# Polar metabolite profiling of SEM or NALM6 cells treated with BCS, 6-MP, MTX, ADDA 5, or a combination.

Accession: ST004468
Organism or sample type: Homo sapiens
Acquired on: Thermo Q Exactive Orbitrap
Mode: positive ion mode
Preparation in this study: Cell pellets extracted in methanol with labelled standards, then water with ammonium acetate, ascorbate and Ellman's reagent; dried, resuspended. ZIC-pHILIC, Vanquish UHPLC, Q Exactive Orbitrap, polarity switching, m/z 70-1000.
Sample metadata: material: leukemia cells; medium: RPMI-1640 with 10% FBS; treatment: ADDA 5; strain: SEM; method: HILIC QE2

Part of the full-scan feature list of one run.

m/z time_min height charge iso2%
437.091 9.99 6.5e5 - -
197.064 9.99 6.0e5 - -
379.059 9.99 4.3e5 - -
140.011 9.99 4.0e5 - -
315.080 9.99 3.4e5 - -
454.119 9.99 3.3e5 - -
213.160 9.99 2.5e5 - -
188.055 9.99 2.3e5 - -
530.055 9.99 2.3e5 - -
122.060 9.99 2.0e5 - -
430.038 9.99 2.0e5 - -
399.250 9.99 1.7e5 - -
328.124 9.99 1.7e5 - -
261.071 10.01 1.3e6 1 -
981.142 10.01 6.7e5 1 -
398.083 10.01 4.2e5 - -
336.140 10.01 3.0e5 - -
277.055 10.01 2.5e5 - -
984.145 10.01 2.1e5 - -
382.145 10.01 2.0e5 - -
170.081 10.01 1.9e5 - -
225.087 10.01 1.9e5 - -
214.071 10.04 1.6e6 - -
180.066 10.04 1.3e6 - -
292.114 10.04 9.1e5 - -
431.075 10.04 8.2e5 1 -
162.055 10.04 7.2e5 - -
168.066 10.04 4.9e5 - -
234.097 10.04 3.9e5 - -
602.156 10.04 3.6e5 - -
203.103 10.04 3.1e5 - -
649.094 10.04 3.1e5 - -
188.103 10.04 2.7e5 - -
199.072 10.04 1.8e5 - -
788.614 10.04 1.6e5 - -
448.048 10.06 8.0e5 - -
198.076 10.06 6.7e5 - -
144.982 10.06 6.6e5 - -
441.060 10.06 3.3e5 - -
195.003 10.06 2.2e5 - -
